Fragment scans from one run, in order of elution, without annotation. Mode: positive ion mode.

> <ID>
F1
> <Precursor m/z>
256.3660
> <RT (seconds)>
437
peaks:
* 144.0487 / 100
* 117.0897 / 96
* 237.2119 / 67

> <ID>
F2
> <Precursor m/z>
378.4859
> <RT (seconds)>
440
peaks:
* 367.2010 / 100
* 206.1441 / 80
* 268.9615 / 80
* 217.0817 / 78
* 376.2393 / 64
* 324.1306 / 58
* 293.1065 / 56
* 267.8955 / 53
* 188.8311 / 29
* 373.4001 / 27
* 108.0452 / 25
* 328.1012 / 22

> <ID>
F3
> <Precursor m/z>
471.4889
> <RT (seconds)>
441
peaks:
* 391.3414 / 100
* 155.0945 / 33
* 133.0818 / 31
* 142.9400 / 31
* 188.1045 / 31
* 221.1404 / 27
* 97.0652 / 26
* 393.3372 / 26
* 409.2094 / 26
* 195.1195 / 25
* 301.1702 / 25
* 469.3814 / 25
* 252.1906 / 24
* 385.2195 / 24
* 390.3211 / 24
* 95.0876 / 23
* 432.2138 / 23
* 383.2069 / 22
* 311.3062 / 21
* 324.8582 / 21
* 392.3480 / 21
* 403.2339 / 21
* 469.2846 / 20
* 270.9820 / 19
* 237.2236 / 17
* 327.2224 / 17
* 469.3364 / 17
* 244.1630 / 16

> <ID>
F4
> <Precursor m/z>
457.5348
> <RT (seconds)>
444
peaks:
* 415.2253 / 100
* 455.3366 / 71
* 340.1621 / 63
* 188.1020 / 62
* 145.1060 / 57
* 313.1900 / 56
* 451.0387 / 55
* 420.1419 / 50
* 410.3539 / 49
* 129.0546 / 44
* 223.1395 / 44
* 409.3387 / 44
* 330.1990 / 42
* 297.1920 / 38
* 129.9944 / 37
* 419.1392 / 36
* 203.1953 / 35
* 455.2990 / 35
* 267.1603 / 29
* 339.3039 / 26
* 295.1852 / 17
* 315.8697 / 11

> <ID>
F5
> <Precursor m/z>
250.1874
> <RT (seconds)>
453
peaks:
* 232.0735 / 100
* 203.0704 / 69
* 233.0798 / 48
* 176.0581 / 39
* 115.0828 / 24
* 105.0334 / 22
* 209.1347 / 20
* 75.9153 / 20
* 129.0341 / 20
* 110.9476 / 19
* 204.0805 / 19
* 206.1013 / 19
* 151.0581 / 19
* 128.0527 / 17
* 231.2034 / 16
* 248.0494 / 16
* 146.8416 / 16
* 202.0600 / 15
* 232.8735 / 15
* 100.0738 / 13
* 129.0499 / 13
* 209.1030 / 13
* 229.8047 / 12
* 177.0713 / 12
* 248.1340 / 11
* 234.0744 / 10
* 174.1313 / 5
* 87.0602 / 2

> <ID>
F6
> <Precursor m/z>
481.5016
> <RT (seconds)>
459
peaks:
* 221.1313 / 100
* 282.1795 / 62
* 349.2346 / 52
* 133.0863 / 47
* 265.1647 / 43
* 449.7877 / 43
* 470.3236 / 43
* 221.9813 / 42
* 463.8258 / 42
* 343.9150 / 41
* 439.2411 / 41
* 479.3267 / 40
* 479.8216 / 37
* 390.1714 / 35
* 433.8863 / 35
* 422.0396 / 33
* 425.2793 / 33
* 153.0518 / 32
* 479.2812 / 32
* 283.2702 / 30
* 443.3542 / 30
* 479.3858 / 30

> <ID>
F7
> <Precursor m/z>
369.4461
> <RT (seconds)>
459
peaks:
* 367.2828 / 100
* 111.0753 / 72
* 304.1122 / 65
* 325.2274 / 65
* 88.9200 / 57
* 240.0759 / 54
* 259.2093 / 54
* 208.0338 / 52
* 297.2153 / 47
* 277.8012 / 45
* 329.1831 / 43
* 274.1123 / 42
* 327.9207 / 39
* 367.1993 / 39
* 190.8954 / 18
* 325.7911 / 16
* 325.2741 / 11

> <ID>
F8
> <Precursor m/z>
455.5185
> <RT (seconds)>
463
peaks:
* 210.1203 / 100
* 111.0085 / 98
* 390.3060 / 95
* 271.8971 / 80
* 368.2165 / 80
* 166.0896 / 76
* 214.9647 / 76
* 437.2344 / 75
* 115.0766 / 73
* 269.8601 / 67
* 333.2470 / 67
* 329.6823 / 65
* 168.1655 / 62
* 453.3211 / 60
* 336.1702 / 58
* 117.8725 / 55
* 453.2856 / 53
* 336.7980 / 51
* 339.8210 / 47
* 331.1833 / 45
* 357.2758 / 44
* 447.7570 / 42
* 269.1219 / 40
* 453.3745 / 40
* 287.2196 / 38

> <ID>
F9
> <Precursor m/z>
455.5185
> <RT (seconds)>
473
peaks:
* 305.2548 / 100
* 149.1409 / 81
* 313.2749 / 80
* 265.2474 / 71
* 255.9932 / 63
* 270.9751 / 63
* 373.1997 / 59
* 374.1960 / 59
* 385.1682 / 59
* 372.2240 / 56
* 453.3097 / 49
* 412.8840 / 41
* 452.4712 / 25

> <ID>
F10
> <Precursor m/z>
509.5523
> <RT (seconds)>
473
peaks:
* 493.4018 / 100
* 507.3319 / 91
* 287.7788 / 67
* 410.3448 / 57
* 431.3243 / 57
* 122.1355 / 56
* 354.2535 / 53
* 120.0924 / 52
* 456.7562 / 51
* 248.9744 / 48
* 260.8102 / 48
* 472.2544 / 48
* 221.1430 / 45
* 284.7455 / 44
* 507.1985 / 41
* 464.0871 / 40
* 425.1724 / 39
* 449.7833 / 35
* 308.9020 / 27
* 327.0636 / 25
* 493.4327 / 12

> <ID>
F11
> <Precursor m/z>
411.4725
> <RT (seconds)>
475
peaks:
* 124.9397 / 100
* 299.2253 / 84
* 409.2089 / 84
* 409.2934 / 75
* 325.8160 / 73
* 391.1151 / 73
* 396.4138 / 73
* 194.1615 / 67
* 215.0253 / 59
* 371.2495 / 59
* 353.2355 / 51

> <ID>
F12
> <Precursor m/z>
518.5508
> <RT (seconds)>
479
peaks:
* 516.3287 / 100
* 459.9302 / 87
* 367.7386 / 85
* 468.3235 / 80
* 311.2919 / 76
* 188.1234 / 73
* 500.3078 / 70
* 515.6541 / 70
* 516.3907 / 70
* 516.8702 / 70
* 227.1307 / 69
* 316.7042 / 69
* 149.1313 / 65
* 165.0574 / 65
* 250.2981 / 64
* 515.2836 / 64
* 248.7767 / 62
* 212.1292 / 59
* 300.2245 / 58
* 173.0773 / 57
* 263.1227 / 57
* 209.0971 / 55
* 250.1816 / 55
* 322.2202 / 55
* 511.8611 / 54
* 211.0900 / 51
* 483.3762 / 50
* 515.8529 / 50

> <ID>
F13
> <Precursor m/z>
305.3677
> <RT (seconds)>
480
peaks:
* 303.1059 / 100
* 123.0455 / 86
* 205.1055 / 77
* 294.3034 / 67
* 268.7886 / 28
* 289.1343 / 16

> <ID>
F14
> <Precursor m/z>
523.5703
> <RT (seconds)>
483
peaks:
* 521.3409 / 100
* 382.3068 / 61
* 455.2254 / 58
* 381.2996 / 57
* 341.2978 / 54
* 520.1801 / 52
* 499.9850 / 46
* 383.3524 / 43
* 462.9626 / 42
* 273.2643 / 41
* 489.8305 / 40
* 294.9466 / 39
* 340.3684 / 39
* 359.1142 / 38
* 457.3242 / 38
* 197.0399 / 37
* 427.1955 / 37
* 507.3578 / 36
* 245.1396 / 35
* 457.1157 / 35
* 493.7534 / 35
* 420.4365 / 35
* 453.2356 / 35
* 171.1020 / 34
* 387.1094 / 34
* 395.2242 / 34
* 234.1026 / 33
* 339.2807 / 33

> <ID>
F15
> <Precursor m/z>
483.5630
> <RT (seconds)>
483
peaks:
* 481.3710 / 100
* 480.3687 / 50
* 171.0968 / 46
* 204.8072 / 46
* 452.3016 / 44
* 455.3986 / 37
* 382.0678 / 36
* 381.2981 / 35
* 481.2574 / 35
* 184.8716 / 34
* 480.3381 / 34
* 427.3477 / 32
* 446.2728 / 32
* 316.6878 / 31
* 388.6927 / 31
* 481.7958 / 31
* 481.3412 / 30
* 369.3445 / 28
* 97.0989 / 27
* 248.7998 / 26
* 439.3306 / 25
* 325.2899 / 24
* 466.3382 / 24
* 453.2210 / 23
* 384.3933 / 22
* 443.2556 / 22
* 449.9332 / 22
* 467.3442 / 21

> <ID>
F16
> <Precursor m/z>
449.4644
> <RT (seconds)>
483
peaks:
* 381.2951 / 100
* 447.3057 / 31
* 226.9488 / 21
* 382.3065 / 19
* 135.0003 / 18
* 424.9078 / 14
* 403.2699 / 13
* 447.3538 / 12
* 327.2091 / 11
* 401.3356 / 11
* 177.1116 / 11
* 250.1701 / 11
* 233.1841 / 10
* 344.0641 / 10
* 381.2049 / 10
* 90.9773 / 10
* 379.9860 / 10
* 183.0230 / 9
* 383.3134 / 9
* 408.2816 / 8
* 447.2486 / 8
* 315.0151 / 8
* 401.6904 / 7
* 391.1799 / 7
* 297.2784 / 7
* 381.3643 / 6
* 395.0620 / 6
* 384.7328 / 6

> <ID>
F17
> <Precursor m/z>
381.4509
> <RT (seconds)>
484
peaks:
* 379.3306 / 100
* 281.2888 / 66
* 336.1999 / 57
* 378.7906 / 57
* 314.7855 / 56
* 258.2150 / 55
* 273.1918 / 55
* 269.7232 / 54
* 343.1260 / 53
* 379.3616 / 48
* 257.9816 / 45
* 186.0584 / 43
* 111.1156 / 41
* 316.3159 / 41
* 356.3216 / 41
* 341.3859 / 39
* 359.7139 / 39
* 226.0683 / 36
* 315.2178 / 36
* 328.2320 / 36
* 357.1559 / 36
* 379.6949 / 36

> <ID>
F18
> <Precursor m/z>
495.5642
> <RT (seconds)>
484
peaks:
* 226.9480 / 100
* 427.2118 / 60
* 421.2568 / 53
* 490.2179 / 53
* 459.3773 / 51
* 492.3481 / 51
* 261.9308 / 47
* 410.9756 / 47
* 473.2385 / 41
* 134.9965 / 40
* 349.2580 / 40
* 493.2315 / 39
* 179.0739 / 36
* 325.0278 / 36
* 332.3255 / 36
* 493.3376 / 35
* 294.9431 / 33
* 399.2295 / 33
* 456.2523 / 33
* 457.1155 / 32
* 269.1321 / 25
* 257.7260 / 23
* 359.0349 / 23
* 465.3846 / 21

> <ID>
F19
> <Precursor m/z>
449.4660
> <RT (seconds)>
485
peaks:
* 381.2980 / 100
* 382.3069 / 73
* 316.2275 / 29
* 347.2380 / 23
* 415.7737 / 23
* 360.6768 / 22
* 405.2835 / 21
* 153.0598 / 20
* 404.2867 / 19
* 314.9903 / 19
* 447.0969 / 18
* 447.2969 / 16
* 376.3292 / 16
* 383.3133 / 16
* 153.0893 / 15
* 420.9057 / 14
* 138.8990 / 12
* 327.2090 / 8
* 392.2628 / 4

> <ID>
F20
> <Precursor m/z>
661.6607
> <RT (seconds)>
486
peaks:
* 627.3981 / 100
* 627.8984 / 85
* 628.4017 / 41
* 605.3859 / 25
* 651.7406 / 21
* 647.9008 / 18
* 652.5435 / 17
* 653.0620 / 16
* 133.0867 / 16
* 571.3525 / 16
* 645.8613 / 16
* 215.0874 / 15
* 213.1599 / 15
* 255.1767 / 15
* 638.0419 / 15
* 505.2888 / 14
* 508.3259 / 14
* 525.8405 / 14
* 407.1843 / 14
* 455.3642 / 14
* 495.2441 / 14
* 633.2209 / 14

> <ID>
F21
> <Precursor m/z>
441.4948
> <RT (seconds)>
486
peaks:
* 226.9576 / 100
* 439.3417 / 78
* 115.0745 / 66
* 323.2222 / 56
* 373.2780 / 55
* 271.1498 / 51
* 304.9432 / 51
* 351.2315 / 51
* 399.3645 / 50
* 381.3007 / 49
* 237.1476 / 47
* 247.2671 / 45
* 279.1968 / 45
* 307.1432 / 45
* 306.8852 / 43
* 281.0652 / 42
* 197.1235 / 41
* 422.3478 / 41
* 425.3136 / 41
* 439.3845 / 40
* 354.8056 / 36
* 373.8395 / 36
* 288.2155 / 31
* 326.8058 / 23
* 427.3884 / 20
* 438.2840 / 17
* 427.7094 / 16
* 438.9216 / 7

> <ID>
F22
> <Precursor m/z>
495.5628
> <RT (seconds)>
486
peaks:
* 226.9530 / 100
* 333.1928 / 78
* 381.2822 / 74
* 253.2573 / 69
* 459.3170 / 68
* 339.2860 / 55
* 362.9131 / 51
* 296.9283 / 49
* 386.8781 / 49
* 421.2975 / 49
* 430.2769 / 49
* 437.3347 / 49
* 225.8468 / 47
* 272.9812 / 47
* 493.2795 / 44
* 457.2770 / 43
* 172.1106 / 42
* 321.2326 / 42
* 455.1307 / 42
* 493.2357 / 42
* 493.3993 / 42
* 251.0108 / 40
* 430.9128 / 39
* 492.3567 / 39
* 135.0080 / 38
* 438.3132 / 34
* 225.2462 / 32
* 493.3460 / 31

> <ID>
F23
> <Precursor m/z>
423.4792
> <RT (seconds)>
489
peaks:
* 295.9485 / 100
* 357.8556 / 94
* 231.1707 / 91
* 198.8707 / 89
* 219.9206 / 89
* 296.1573 / 87
* 344.9391 / 85
* 356.2201 / 83
* 353.2444 / 81
* 380.2145 / 81
* 386.2131 / 77
* 407.3450 / 77
* 324.9990 / 74
* 339.1578 / 74
* 384.1805 / 74
* 331.6510 / 72
* 366.8017 / 72
* 309.2111 / 68
* 383.2119 / 68
* 421.3302 / 68
* 146.9698 / 66
* 419.3068 / 60
* 421.2526 / 53
* 288.9558 / 36
* 288.9153 / 23
* 271.2088 / 19
* 423.4731 / 17
* 272.1107 / 15

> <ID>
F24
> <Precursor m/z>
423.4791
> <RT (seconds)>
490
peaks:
* 385.2337 / 100
* 421.2513 / 69
* 218.9242 / 65
* 243.9521 / 65
* 286.9432 / 59
* 381.2664 / 58
* 220.9603 / 56
* 216.9180 / 55
* 147.0637 / 52
* 310.8330 / 51
* 322.3068 / 48
* 341.2017 / 44
* 353.2666 / 44
* 333.1672 / 42
* 353.2404 / 34
* 355.2628 / 32
* 363.2204 / 30
* 365.1836 / 30
* 202.9856 / 28
* 349.8417 / 28
* 386.2363 / 27
* 415.4162 / 23
* 294.9120 / 8

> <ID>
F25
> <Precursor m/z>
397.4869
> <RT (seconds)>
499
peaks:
* 270.9771 / 100
* 271.1999 / 89
* 185.1349 / 83
* 269.9626 / 83
* 395.2291 / 72
* 318.1633 / 66
* 226.9494 / 64
* 379.3355 / 60
* 354.2898 / 49
* 394.9364 / 32

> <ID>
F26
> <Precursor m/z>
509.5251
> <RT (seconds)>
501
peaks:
* 507.3244 / 100
* 507.6721 / 53
* 171.9442 / 50
* 419.5037 / 48
* 499.8795 / 47
* 325.1220 / 46
* 341.7178 / 46
* 265.1586 / 45
* 463.8761 / 45
* 507.3721 / 45
* 442.8797 / 44
* 362.3198 / 44
* 372.3188 / 42
* 502.6683 / 42
* 333.1540 / 40
* 507.1349 / 40
* 276.1605 / 37
* 439.2566 / 37
* 479.9992 / 37
* 182.0959 / 35
* 290.3350 / 34
* 473.8200 / 34
* 470.2146 / 33
* 506.3690 / 32
* 221.1298 / 31
* 464.8795 / 31
* 507.4083 / 31
* 449.8076 / 30

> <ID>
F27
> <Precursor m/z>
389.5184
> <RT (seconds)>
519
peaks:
* 127.1480 / 100
* 117.0882 / 88
* 255.2651 / 75
* 113.1314 / 73
* 197.2286 / 68
* 155.1866 / 55
* 313.3082 / 54
* 198.2273 / 44
* 314.3106 / 38
* 313.3677 / 26
* 320.8618 / 26
* 283.2678 / 25
* 195.2061 / 23
* 175.1494 / 22
* 193.1433 / 22
* 237.2640 / 21
* 101.0818 / 20
* 256.2667 / 20
* 111.1198 / 19
* 142.1801 / 18
* 387.2069 / 18
* 146.9287 / 17
* 387.0738 / 17
* 252.8711 / 16
* 125.1293 / 15
* 295.2984 / 14
* 383.4416 / 13
* 256.9693 / 13

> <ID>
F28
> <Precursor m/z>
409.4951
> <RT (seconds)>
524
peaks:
* 189.9693 / 100
* 386.0812 / 100
* 373.8637 / 98
* 393.2021 / 98
* 396.0124 / 91
* 292.9723 / 89
* 347.0536 / 89
* 213.0886 / 87
* 335.2049 / 86
* 378.2544 / 86
* 166.9307 / 82
* 326.7314 / 82
* 367.1877 / 82
* 389.8633 / 82
* 407.3298 / 80
* 248.3114 / 79
* 270.1363 / 79
* 342.8185 / 79
* 406.7638 / 79
* 141.9182 / 75
* 134.8822 / 73
* 237.2408 / 73
* 253.0116 / 70
* 308.6702 / 70
* 235.1766 / 68
* 264.7639 / 68
* 343.2645 / 68
* 252.8819 / 66

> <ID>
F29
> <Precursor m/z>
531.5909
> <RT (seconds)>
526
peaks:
* 528.2752 / 100
* 529.3108 / 92
* 505.1010 / 76
* 258.1614 / 55
* 463.3349 / 53
* 465.1699 / 53
* 120.9897 / 52
* 122.0953 / 49
* 330.2472 / 46
* 395.8971 / 46
* 388.2614 / 45
* 449.1567 / 45
* 270.9695 / 43
* 273.1662 / 43
* 406.9518 / 39
* 529.3577 / 39
* 166.0858 / 38
* 343.1682 / 37
* 425.3139 / 37
* 464.8996 / 36
* 465.2214 / 36
* 529.4123 / 36
* 233.1666 / 33
* 249.0987 / 33
* 460.9781 / 31
* 128.9519 / 30

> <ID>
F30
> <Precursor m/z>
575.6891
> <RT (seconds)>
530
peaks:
* 255.2674 / 100
* 187.0941 / 85
* 573.4079 / 47
* 113.1371 / 41
* 573.8492 / 41
* 97.0979 / 38
* 159.1387 / 38
* 118.0875 / 36
* 313.3048 / 35
* 573.9160 / 35
* 212.9748 / 32
* 245.1354 / 32
* 404.8908 / 32
* 172.8877 / 32
* 256.2751 / 32
* 389.1869 / 31
* 572.9725 / 31
* 573.3393 / 31
* 226.9464 / 30
* 315.0082 / 30
* 321.1974 / 30
* 548.4355 / 30
* 249.1142 / 29
* 521.3823 / 26
* 185.9425 / 25
* 197.2250 / 25
* 270.9768 / 25
* 298.3534 / 25

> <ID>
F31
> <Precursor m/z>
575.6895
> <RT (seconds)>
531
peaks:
* 573.4002 / 100
* 187.0948 / 68
* 573.3322 / 47
* 268.9662 / 45
* 226.9508 / 45
* 226.8505 / 43
* 272.6959 / 42
* 129.9842 / 39
* 313.2943 / 39
* 113.1308 / 37
* 173.0238 / 37
* 272.2492 / 36
* 367.0840 / 35
* 313.2027 / 35
* 574.0162 / 34
* 188.0950 / 33
* 421.2281 / 33
* 326.0369 / 31
* 407.0720 / 31
* 440.8329 / 31
* 548.9530 / 31
* 514.3323 / 28
* 559.2715 / 28
* 255.2696 / 27
* 437.3264 / 26
* 454.9565 / 26
* 530.7794 / 25
* 180.9890 / 24

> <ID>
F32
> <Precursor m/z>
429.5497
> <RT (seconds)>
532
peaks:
* 226.9493 / 100
* 362.9175 / 52
* 427.3683 / 45
* 411.3636 / 38
* 406.4066 / 33
* 383.8558 / 33
* 147.1351 / 29
* 163.1145 / 29
* 131.0854 / 28
* 253.2047 / 28
* 133.0995 / 27
* 117.0737 / 26
* 175.1138 / 26
* 93.0685 / 24
* 95.0852 / 24
* 296.9877 / 24
* 427.3002 / 24
* 228.9567 / 24
* 301.1618 / 24
* 412.3206 / 23
* 426.3040 / 23
* 427.2718 / 23
* 121.1015 / 23
* 143.0868 / 23
* 147.0796 / 23
* 147.1171 / 22
* 134.9446 / 21
* 248.8479 / 21

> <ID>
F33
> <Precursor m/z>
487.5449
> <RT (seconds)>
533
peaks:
* 485.3489 / 100
* 485.2914 / 27
* 484.4465 / 19
* 315.6696 / 19
* 235.1735 / 17
* 485.4269 / 17
* 449.3133 / 16
* 273.1336 / 16
* 121.8757 / 15
* 236.9313 / 15
* 352.9015 / 15
* 427.0726 / 15
* 485.1387 / 14
* 216.9194 / 14
* 417.1346 / 14
* 485.5376 / 14
* 442.8875 / 13
* 322.1010 / 13
* 353.2604 / 13
* 485.2263 / 13
* 321.1303 / 12
* 354.9079 / 12
* 417.9682 / 12
* 443.8511 / 12
* 285.9848 / 12

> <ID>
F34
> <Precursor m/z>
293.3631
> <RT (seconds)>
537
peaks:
* 160.1342 / 100
* 226.9534 / 45
* 158.9636 / 35
* 273.2198 / 34
* 275.2262 / 32
* 98.0948 / 19
* 276.1347 / 18
* 228.7583 / 16
* 255.9703 / 16
* 274.2104 / 16
* 135.1482 / 16
* 102.0919 / 14
* 263.2058 / 14
* 141.1065 / 13
* 254.1716 / 13
* 162.1403 / 13
* 251.0660 / 11
* 141.1254 / 5

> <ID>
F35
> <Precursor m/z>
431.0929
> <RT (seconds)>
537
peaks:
* 226.9497 / 100
* 362.9253 / 48
* 294.9406 / 42
* 311.2951 / 26
* 226.8422 / 21
* 354.1740 / 20
* 396.7378 / 17
* 149.0579 / 16
* 429.3302 / 15
* 345.1549 / 14
* 227.9588 / 13
* 429.2924 / 13
* 292.9215 / 13
* 428.2985 / 13
* 429.3773 / 13
* 158.9686 / 12
* 370.3022 / 12
* 312.2993 / 11
* 328.9583 / 11
* 367.7837 / 11
* 428.2458 / 10
* 295.9431 / 10
* 429.1563 / 10
* 418.3349 / 9
* 369.3112 / 8
* 383.9420 / 7
* 415.2354 / 7
* 383.2522 / 7

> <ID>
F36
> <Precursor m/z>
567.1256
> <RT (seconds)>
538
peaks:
* 430.9154 / 100
* 226.9496 / 44
* 362.9239 / 39
* 158.9624 / 26
* 214.1561 / 26
* 565.2274 / 20
* 132.9848 / 17
* 334.1573 / 17
* 279.0187 / 16
* 151.1103 / 15
* 527.9424 / 15
* 565.2823 / 15
* 294.9405 / 15
* 363.9238 / 15
* 564.4518 / 15
* 173.1552 / 14
* 431.9246 / 14
* 527.4579 / 14
* 565.4072 / 14
* 498.8922 / 14
* 565.5634 / 13
* 442.3059 / 13
* 432.9196 / 12
* 565.3268 / 12
* 337.9290 / 12
* 83.0170 / 11
* 549.3415 / 11
* 427.3073 / 11

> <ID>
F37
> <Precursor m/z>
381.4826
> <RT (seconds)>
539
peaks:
* 315.0032 / 100
* 242.9261 / 53
* 378.6886 / 53
* 175.9549 / 51
* 375.0460 / 42
* 379.3366 / 41
* 227.9433 / 37
* 236.0441 / 37
* 379.1650 / 31

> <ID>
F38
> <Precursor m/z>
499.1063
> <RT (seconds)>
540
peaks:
* 226.9518 / 100
* 294.9355 / 45
* 362.9254 / 32
* 158.9626 / 31
* 430.9139 / 26
* 475.2803 / 24
* 226.8991 / 22
* 299.2967 / 21
* 201.1317 / 20
* 252.8883 / 20
* 497.2620 / 20
* 441.2854 / 19
* 227.9516 / 19
* 381.3301 / 17
* 399.3179 / 16
* 497.3728 / 16
* 244.0842 / 15
* 120.9855 / 14
* 294.0053 / 13
* 265.9633 / 11
* 228.1837 / 8

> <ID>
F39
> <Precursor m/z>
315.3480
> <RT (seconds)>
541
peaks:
* 313.2232 / 100
* 135.0036 / 53
* 299.9857 / 51
* 245.1051 / 48
* 243.0813 / 47
* 255.2291 / 46
* 129.0652 / 44
* 273.1866 / 42
* 270.8270 / 35
* 186.8831 / 34
* 226.8932 / 34
* 132.1761 / 27
* 175.8099 / 15

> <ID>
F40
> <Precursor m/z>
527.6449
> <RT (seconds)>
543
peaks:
* 525.2889 / 100
* 226.9449 / 30
* 320.8634 / 27
* 264.2007 / 20
* 488.8314 / 19
* 517.9722 / 19
* 516.0267 / 17
* 325.3264 / 16
* 377.2105 / 15
* 381.3201 / 15
* 460.3250 / 15
* 367.3820 / 14
* 388.8554 / 14
* 194.1358 / 14
* 256.9673 / 14
* 508.4161 / 14
* 525.3528 / 14
* 111.0434 / 14
* 395.1218 / 14
* 422.3362 / 14
* 525.6577 / 14
* 258.1968 / 13
* 459.1005 / 13
* 152.0705 / 13
* 177.1097 / 13
* 496.2104 / 13
* 173.0817 / 12
* 229.0740 / 12

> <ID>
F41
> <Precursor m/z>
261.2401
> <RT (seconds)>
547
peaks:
* 259.0862 / 100
* 210.1648 / 70
* 142.1623 / 69
* 224.9039 / 42
* 259.0606 / 39
* 108.0259 / 33
* 183.8837 / 33
* 108.1314 / 22
* 236.7871 / 20

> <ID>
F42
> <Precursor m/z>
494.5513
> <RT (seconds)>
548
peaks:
* 226.9485 / 100
* 362.9209 / 49
* 491.3423 / 35
* 492.8077 / 35
* 452.8716 / 33
* 162.0109 / 30
* 430.8972 / 26
* 453.3587 / 26
* 429.2835 / 25
* 135.0060 / 23
* 369.1539 / 23
* 265.9695 / 23
* 294.9338 / 22
* 491.3026 / 22
* 451.3569 / 20
* 349.2328 / 19
* 158.9659 / 18
* 448.7988 / 18
* 483.7809 / 18
* 487.8597 / 16

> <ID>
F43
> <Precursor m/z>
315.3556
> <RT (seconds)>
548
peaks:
* 156.9154 / 100
* 270.1395 / 90
* 193.8642 / 81
* 228.1925 / 76
* 313.2070 / 75
* 234.9355 / 68
* 303.0625 / 62
* 135.0047 / 56
* 264.9483 / 52
* 275.0410 / 41
* 313.1751 / 37
* 313.7810 / 29

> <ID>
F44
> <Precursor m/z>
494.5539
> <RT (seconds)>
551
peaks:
* 226.9526 / 100
* 430.8990 / 68
* 463.7680 / 51
* 158.9662 / 49
* 270.2833 / 49
* 492.2423 / 49
* 153.8546 / 47
* 362.9165 / 46
* 463.5238 / 46
* 423.3468 / 44
* 165.0566 / 39
* 270.9838 / 39
* 451.3737 / 38
* 292.9312 / 36
* 492.1276 / 36
* 349.2439 / 34
* 409.1870 / 33
* 465.2997 / 33
* 311.2939 / 32
* 464.7026 / 32
* 415.7011 / 31
* 455.1270 / 31
* 492.9092 / 31
* 347.1164 / 30
* 248.1671 / 27
* 486.1953 / 26

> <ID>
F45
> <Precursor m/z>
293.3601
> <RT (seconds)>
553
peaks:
* 160.1619 / 100
* 158.9886 / 48
* 161.1643 / 17
* 227.0200 / 16
* 291.1908 / 16
* 96.9957 / 15
* 196.7631 / 15
* 192.9824 / 12
* 253.1956 / 12
* 226.9940 / 12
* 273.2644 / 11
* 291.2418 / 10
* 142.1425 / 8
* 186.2147 / 8
* 151.0684 / 4

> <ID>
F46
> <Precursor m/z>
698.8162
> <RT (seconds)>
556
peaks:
* 227.0307 / 100
* 567.0941 / 48
* 499.0663 / 47
* 431.0691 / 46
* 635.1085 / 44
* 218.9988 / 42
* 670.6054 / 39
* 683.0677 / 38
* 641.6114 / 33
* 684.3843 / 32
* 339.0739 / 32
* 121.1467 / 31
* 696.6946 / 29
* 159.0230 / 28
* 217.0022 / 27
* 686.0410 / 27
* 476.1041 / 27
* 663.7038 / 27
* 426.2005 / 25
* 432.0671 / 25
* 560.1727 / 25
* 567.1562 / 25
* 615.9915 / 25
* 629.4550 / 25
* 631.1537 / 25
* 684.6343 / 24
* 360.0236 / 24
* 597.6469 / 24

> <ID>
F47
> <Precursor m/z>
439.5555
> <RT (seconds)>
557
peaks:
* 437.3887 / 100
* 227.0277 / 50
* 234.2084 / 39
* 391.0758 / 37
* 418.6829 / 29
* 205.1633 / 28
* 406.8725 / 27
* 266.0546 / 26
* 244.0342 / 25
* 268.0645 / 25
* 438.0327 / 24
* 109.0577 / 23
* 248.7984 / 21
* 255.2688 / 21
* 363.9431 / 21
* 109.1014 / 20
* 190.2153 / 20
* 295.8120 / 17
* 434.0183 / 17
* 320.7455 / 15
* 429.7129 / 15
* 354.2697 / 13
* 227.1147 / 11
* 338.8143 / 9

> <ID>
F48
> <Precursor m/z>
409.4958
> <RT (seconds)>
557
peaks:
* 135.0529 / 100
* 271.0760 / 92
* 216.9966 / 89
* 154.8219 / 72
* 370.2268 / 71
* 407.4507 / 65
* 177.2050 / 63
* 343.2539 / 63
* 113.0274 / 62
* 349.3127 / 58
* 404.4114 / 57
* 407.3250 / 57
* 293.3594 / 55
* 341.0452 / 55
* 387.8866 / 55
* 406.9849 / 55
* 340.3582 / 52
* 274.1594 / 51
* 407.8003 / 51
* 151.1102 / 46
* 203.0508 / 45
* 384.0705 / 42
* 243.0838 / 38
* 388.2865 / 38
* 346.0434 / 37
* 159.0276 / 35
* 360.4396 / 35
* 385.2102 / 35

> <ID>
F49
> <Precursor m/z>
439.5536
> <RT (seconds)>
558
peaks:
* 437.3150 / 100
* 271.0359 / 60
* 214.1565 / 51
* 135.0266 / 49
* 273.1072 / 47
* 315.2139 / 47
* 362.3014 / 44
* 203.7983 / 43
* 329.2481 / 40
* 331.1899 / 38
* 128.0819 / 37
* 322.9201 / 34
* 342.1656 / 34
* 173.1102 / 32
* 369.2776 / 32
* 424.4843 / 31
* 437.2560 / 30
* 375.2249 / 19

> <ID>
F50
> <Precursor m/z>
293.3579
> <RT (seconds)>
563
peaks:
* 160.1320 / 100
* 226.9503 / 97
* 158.9636 / 87
* 158.1163 / 39
* 140.1064 / 30
* 172.0056 / 26
* 161.1346 / 24
* 286.0733 / 23
* 98.0931 / 22
* 159.9641 / 22
* 97.0906 / 21
* 103.0938 / 19
* 291.1394 / 19
* 221.0986 / 17
* 273.2037 / 15
* 186.1390 / 13
* 274.2177 / 13
* 290.8926 / 13
* 189.0880 / 6

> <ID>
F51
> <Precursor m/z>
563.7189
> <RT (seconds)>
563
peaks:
* 226.9522 / 100
* 197.2253 / 86
* 362.9236 / 72
* 127.1495 / 63
* 255.2704 / 59
* 313.3141 / 47
* 430.9170 / 45
* 117.0914 / 42
* 198.2335 / 41
* 371.3384 / 28
* 158.9630 / 27
* 141.1447 / 26
* 542.9587 / 26
* 294.9344 / 23
* 529.3212 / 23
* 233.1774 / 22
* 391.1584 / 22
* 251.1833 / 21
* 128.1494 / 21
* 175.1332 / 21
* 193.1398 / 21
* 496.1682 / 21
* 288.9175 / 20
* 252.1904 / 20
* 293.9824 / 20
* 206.1725 / 19
* 213.2231 / 19
* 227.1277 / 19

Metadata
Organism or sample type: Homo sapiens
Instrument: maXis
Study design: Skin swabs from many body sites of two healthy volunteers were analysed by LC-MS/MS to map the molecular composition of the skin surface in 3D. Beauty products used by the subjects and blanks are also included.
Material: skin swab
Extract: ethanol-water (1:1)
Method: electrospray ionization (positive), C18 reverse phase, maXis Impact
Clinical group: healthy
Dataset: 3D molecular analysis of skin surface -man -Woman. MS/MS Data
